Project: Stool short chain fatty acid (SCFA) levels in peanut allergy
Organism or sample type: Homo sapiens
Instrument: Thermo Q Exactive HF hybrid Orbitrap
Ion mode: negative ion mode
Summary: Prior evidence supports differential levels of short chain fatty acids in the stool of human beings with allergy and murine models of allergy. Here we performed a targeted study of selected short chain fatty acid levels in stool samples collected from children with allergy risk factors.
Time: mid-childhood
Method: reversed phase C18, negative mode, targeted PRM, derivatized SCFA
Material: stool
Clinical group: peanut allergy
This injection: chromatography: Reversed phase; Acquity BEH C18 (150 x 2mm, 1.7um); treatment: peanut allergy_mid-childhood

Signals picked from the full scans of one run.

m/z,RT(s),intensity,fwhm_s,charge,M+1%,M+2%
150.030,444,1.5e4,5,-,-,-
159.981,444,1.6e4,4,-,-,-
150.946,444,1.7e4,6,-,-,-
278.126,444,1.7e4,2,-,-,-
167.836,444,2.0e4,5,-,-,-
208.933,444,2.0e4,5,-,-,-
276.992,445,2.0e4,4,-,-,-
182.093,445,1.7e4,3,-,-,-
163.026,445,1.6e4,1,-,-,-
311.126,445,1.5e4,2,-,-,-
327.121,445,1.4e4,2,-,-,-
215.034,445,2.0e4,1,-,-,-
291.085,445,1.7e4,2,-,-,-
241.892,445,1.2e4,3,-,-,-
203.869,446,1.7e4,5,-,-,-
343.127,446,1.5e4,2,-,-,-
217.865,446,1.8e4,3,-,-,-
216.937,447,1.9e4,8,-,-,-
322.106,447,1.4e4,1,-,-,-
163.897,447,1.3e4,2,-,-,-
265.911,447,1.6e4,2,-,-,-
190.888,447,1.3e4,1,-,-,-
208.934,447,2.5e4,5,-,-,-
353.896,447,2.5e4,6,-,-,-
378.919,447,1.6e4,3,-,-,-
182.896,447,1.6e4,3,-,-,-
326.904,447,1.8e4,4,-,-,-
234.912,447,1.5e4,7,-,-,-
151.025,448,2.1e4,7,-,-,-
187.039,448,2.0e4,7,-,-,-
225.055,448,2.0e4,6,-,-,-
174.886,448,2.4e4,11,-,-,-
261.048,448,1.9e4,4,-,-,-
246.886,448,1.9e4,5,-,-,-
163.025,449,2.1e4,2,-,-,-
278.126,449,1.8e4,2,-,-,-
224.057,449,3.1e4,12,-,-,-
174.025,449,2.9e4,10,-,-,-
215.034,449,2.6e4,2,-,-,-
180.052,449,2.6e4,24,-,-,-
317.137,449,2.6e4,4,-,-,-
235.074,449,2.6e4,24,-,-,-
304.116,449,2.5e4,4,-,-,-
206.093,449,2.5e4,31,-,-,-
254.069,449,2.3e4,4,-,-,-
309.111,449,2.3e4,7,-,-,-
228.052,449,2.3e4,13,-,-,-
254.079,449,2.1e4,10,-,-,-
233.087,449,2.1e4,3,-,-,-
290.126,449,2.1e4,5,-,-,-
307.106,449,2.1e4,2,-,-,-
159.056,449,2.0e4,3,-,-,-
284.115,449,2.0e4,1,-,-,-
199.083,449,1.9e4,2,-,-,-
174.050,449,1.9e4,2,-,-,-
292.095,449,1.9e4,7,-,-,-
150.030,449,1.9e4,3,-,-,-
205.867,449,1.7e4,2,-,-,-
268.105,449,2.3e4,35,-,-,-
311.126,449,2.2e4,4,-,-,-
251.995,449,2.2e4,7,-,-,-
213.063,449,2.2e4,16,-,-,-
369.143,449,1.9e4,3,-,-,-
291.085,449,1.7e4,2,-,-,-
291.007,450,2.3e4,11,-,-,-
171.040,450,2.2e4,12,-,-,-
327.121,450,2.1e4,3,-,-,-
251.090,450,2.0e4,3,-,-,-
175.098,450,1.9e4,5,-,-,-
253.121,450,1.7e4,2,-,-,-
232.935,451,1.7e4,2,-,-,-
160.841,451,1.6e4,2,-,-,-
241.050,451,2.9e4,35,-,-,-
256.120,451,2.3e4,5,-,-,-
283.131,451,2.3e4,4,-,-,-
246.942,451,1.7e4,3,-,-,-
237.930,451,1.9e4,7,-,-,-
187.039,451,1.8e4,2,-,-,-
263.104,451,2.7e4,40,-,-,-
208.934,451,2.5e4,2,-,-,-
259.084,451,2.4e4,6,-,-,-
170.072,451,2.3e4,12,-,-,-
354.132,451,2.2e4,2,-,-,-
167.036,451,2.1e4,2,-,-,-
241.073,451,2.0e4,5,-,-,-
200.023,451,1.8e4,3,-,-,-
180.052,452,2.3e4,3,-,-,-
336.122,452,2.1e4,6,-,-,-
177.066,452,2.0e4,5,-,-,-
288.937,452,1.8e4,11,-,-,-
203.868,452,1.7e4,2,-,-,-
213.055,452,1.8e4,5,-,-,-
174.030,452,3.6e4,6,-,-,-
317.100,452,2.4e4,6,-,-,-
261.074,452,2.3e4,8,-,-,-
208.933,452,2.1e4,3,-,-,-
186.044,452,2.1e4,24,-,-,-
336.133,452,2.1e4,6,-,-,-
175.051,452,1.9e4,2,-,-,-
278.126,452,1.8e4,2,-,-,-
